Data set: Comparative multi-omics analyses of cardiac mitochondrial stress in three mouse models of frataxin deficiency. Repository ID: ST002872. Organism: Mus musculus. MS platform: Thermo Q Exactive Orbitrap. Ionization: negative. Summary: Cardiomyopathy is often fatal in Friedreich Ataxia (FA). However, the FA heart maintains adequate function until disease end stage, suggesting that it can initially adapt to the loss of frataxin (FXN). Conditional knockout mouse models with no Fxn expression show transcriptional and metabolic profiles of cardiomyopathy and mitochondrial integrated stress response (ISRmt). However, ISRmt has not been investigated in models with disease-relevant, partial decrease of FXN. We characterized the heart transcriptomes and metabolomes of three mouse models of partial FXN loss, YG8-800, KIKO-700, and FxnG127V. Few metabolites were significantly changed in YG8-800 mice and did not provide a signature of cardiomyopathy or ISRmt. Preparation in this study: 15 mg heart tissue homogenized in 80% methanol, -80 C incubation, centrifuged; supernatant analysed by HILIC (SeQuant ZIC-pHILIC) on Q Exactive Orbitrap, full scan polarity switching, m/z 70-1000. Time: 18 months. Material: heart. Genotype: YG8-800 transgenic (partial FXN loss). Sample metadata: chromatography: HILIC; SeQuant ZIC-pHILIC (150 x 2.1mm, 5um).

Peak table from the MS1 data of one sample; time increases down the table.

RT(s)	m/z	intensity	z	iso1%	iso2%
11	114.936	1.9e5	-	-	-
13	316.779	6.2e4	-	-	-
13	147.946	4.0e4	-	-	-
13	278.828	2.3e4	-	-	-
20	116.924	3.2e4	-	-	-
21	122.025	2.3e5	-	-	-
21	127.004	7.6e4	-	-	-
23	116.934	8.9e4	-	-	-
24	109.035	2.5e4	-	-	-
25	150.044	2.4e4	-	-	-
28	116.924	2.9e4	-	-	-
28	142.998	2.5e4	-	-	-
32	149.988	9.3e4	-	-	-
32	109.000	6.7e4	-	-	-
32	149.945	3.4e4	-	-	-
37	196.910	2.4e4	-	-	-
45	229.062	2.8e4	-	-	-
48	116.934	7.1e4	-	-	-
48	134.897	4.1e4	-	-	-
56	109.000	5.4e4	-	-	-
56	151.009	2.4e4	-	-	-
61	151.009	2.6e4	-	-	-
64	150.044	2.5e4	-	-	-
68	149.945	3.8e4	-	-	-
68	134.897	3.7e4	-	-	-
69	109.000	5.7e4	-	-	-
71	122.025	2.1e5	-	-	-
73	151.009	2.6e4	-	-	-
77	208.935	2.3e4	-	-	-
84	149.988	7.8e4	-	-	-
88	182.988	3.4e4	-	-	-
92	122.025	2.1e5	-	-	-
92	169.834	3.2e4	-	-	-
96	188.939	3.5e4	-	-	-
98	119.039	2.4e4	-	-	-
98	228.932	2.4e4	-	-	-
99	149.946	3.6e4	-	-	-
99	108.974	2.6e4	-	-	-
100	162.960	2.7e4	-	-	-
100	151.009	2.6e4	-	-	-
102	154.037	2.6e4	-	-	-
103	180.926	4.5e4	-	-	-
104	122.025	2.1e5	-	-	-
107	151.008	2.5e4	-	-	-
108	167.837	3.2e4	-	-	-
111	374.245	3.2e5	1	26	-
111	313.078	8.1e4	-	-	-
111	109.000	5.8e4	-	-	-
111	329.047	3.6e4	-	-	-
111	437.240	3.2e4	-	-	-
111	410.221	3.0e4	-	-	-
111	198.892	2.7e4	-	-	-
112	412.966	4.9e4	-	-	-
112	325.184	2.5e4	-	-	-
112	318.980	2.4e4	-	-	-
114	122.025	1.9e5	-	-	-
114	265.148	6.2e4	-	-	-
114	311.169	5.4e4	-	-	-
114	362.970	4.6e4	-	-	-
114	473.218	2.7e4	-	-	-
115	312.973	5.9e4	-	-	-
115	268.983	3.9e4	-	-	-
115	297.153	3.3e4	-	-	-
115	240.058	2.7e4	-	-	-
115	241.056	2.5e4	-	-	-
115	205.160	2.5e4	-	-	-
118	239.060	2.2e5	-	-	-
118	369.051	4.2e4	-	-	-
118	168.005	4.0e4	-	-	-
119	211.134	1.7e5	1	14	-
119	287.078	1.4e5	-	-	-
119	227.056	4.1e4	-	-	-
119	149.946	2.9e4	-	-	-
120	472.218	2.4e4	-	-	-
121	228.974	2.7e4	-	-	-
121	309.101	2.5e4	-	-	-
124	184.984	3.1e5	-	-	-
124	101.002	1.0e5	-	-	-
124	195.139	7.7e4	-	-	-
124	223.028	5.7e4	-	-	-
124	365.001	5.3e4	-	-	-
124	287.150	3.3e4	-	-	-
124	89.007	2.3e4	-	-	-
125	448.947	3.0e5	-	-	-
125	297.956	1.6e5	-	-	-
125	254.967	1.6e5	-	-	-
125	225.062	6.7e4	-	-	-
125	156.965	4.4e4	-	-	-
125	231.124	2.7e4	-	-	-
125	142.998	2.6e4	-	-	-
126	165.041	1.8e5	-	-	-
126	294.982	1.8e5	-	-	-
126	277.180	5.3e4	-	-	-
126	224.013	3.0e4	-	-	-
126	166.040	2.7e4	-	-	-
126	277.144	2.5e4	-	-	-
126	160.040	2.4e4	-	-	-
126	180.066	2.3e4	-	-	-
127	233.046	2.3e5	-	-	-
127	169.049	1.0e5	-	-	-
127	414.213	9.9e4	1	24	-
127	312.101	5.3e4	-	-	-
127	344.135	4.9e4	-	-	-
127	223.134	4.3e4	-	-	-
127	139.076	2.7e4	-	-	-
129	236.096	3.0e5	1	12	-
129	99.045	9.1e4	-	-	-
129	155.071	7.9e4	-	-	-
129	185.082	7.7e4	-	-	-
129	295.155	5.9e4	-	-	-
129	109.000	5.9e4	-	-	-
130	165.055	8.5e4	-	-	-
130	243.124	2.6e4	-	-	-
130	255.124	2.6e4	-	-	-
131	195.103	3.9e4	-	-	-
131	211.036	3.4e4	-	-	-
131	383.229	3.2e4	-	-	-
131	241.181	2.7e4	-	-	-
131	156.060	2.7e4	-	-	-
131	151.113	2.5e4	-	-	-
132	229.036	2.2e5	-	-	-
132	293.176	1.7e5	1	21	-
132	517.286	4.9e4	-	-	-
132	241.108	3.6e4	-	-	-
132	259.119	3.4e4	-	-	-
132	401.040	3.0e4	-	-	-
132	125.900	2.5e4	-	-	-
134	289.057	7.8e4	-	-	-
134	286.130	6.5e4	-	-	-
134	239.165	5.0e4	-	-	-
134	311.223	2.3e4	-	-	-
135	271.082	9.5e4	-	-	-
135	261.007	6.8e4	-	-	-
135	149.061	4.6e4	-	-	-
135	177.055	3.8e4	-	-	-
135	269.139	3.5e4	-	-	-
135	333.033	3.5e4	-	-	-
135	573.023	2.9e4	-	-	-
135	231.160	2.8e4	-	-	-
135	151.008	2.8e4	-	-	-
135	197.154	2.6e4	-	-	-
135	151.020	2.3e4	-	-	-
136	201.150	1.1e5	-	-	-
136	473.260	8.7e4	-	-	-
136	149.988	7.5e4	-	-	-
136	249.149	6.7e4	-	-	-
136	109.000	6.4e4	-	-	-
136	457.183	3.7e4	-	-	-
136	313.181	2.4e4	-	-	-
137	169.834	4.8e4	-	-	-
137	167.837	4.2e4	-	-	-
137	320.966	3.8e4	-	-	-
137	215.165	3.2e4	-	-	-
137	238.108	2.9e4	-	-	-
137	171.831	2.7e4	-	-	-
139	255.010	2.1e5	-	-	-
139	484.983	1.7e5	-	-	-
139	288.955	1.4e5	-	-	-
139	315.974	1.3e5	-	-	-
139	429.234	1.3e5	1	28	-
139	185.155	1.3e5	-	-	-
139	270.989	7.2e4	-	-	-
139	313.000	6.0e4	-	-	-
139	290.952	5.3e4	-	-	-
139	314.979	5.1e4	-	-	-
139	201.077	4.9e4	-	-	-
139	92.026	3.0e4	-	-	-
139	227.165	2.5e4	-	-	-
139	194.988	2.4e4	-	-	-
140	239.092	9.5e4	-	-	-
140	193.123	3.0e4	-	-	-
141	225.008	2.5e4	-	-	-
142	187.134	1.4e5	-	-	-
142	385.208	9.8e4	1	20	-
142	213.150	8.0e4	-	-	-
142	223.038	3.9e4	-	-	-
142	293.031	2.9e4	-	-	-
142	197.020	2.5e4	-	-	-
144	309.171	5.0e4	-	-	-
144	245.103	3.3e4	-	-	-
144	179.065	2.9e4	-	-	-
145	134.994	3.8e4	-	-	-
145	341.181	3.0e4	-	-	-
145	209.118	2.3e4	-	-	-
146	227.041	1.5e5	-	-	-
146	253.145	1.1e5	-	-	-
146	169.123	6.7e4	-	-	-
146	181.051	5.6e4	-	-	-
146	209.155	2.6e4	-	-	-
147	215.129	4.3e4	-	-	-
147	225.077	2.3e4	-	-	-
149	249.032	9.3e4	-	-	-
149	229.144	5.2e4	-	-	-
149	309.192	2.5e4	-	-	-
149	229.062	2.5e4	-	-	-
150	217.144	4.6e4	-	-	-
150	321.044	4.3e4	-	-	-
150	167.108	3.4e4	-	-	-
150	151.020	2.4e4	-	-	-
151	245.049	2.5e5	1	11	-
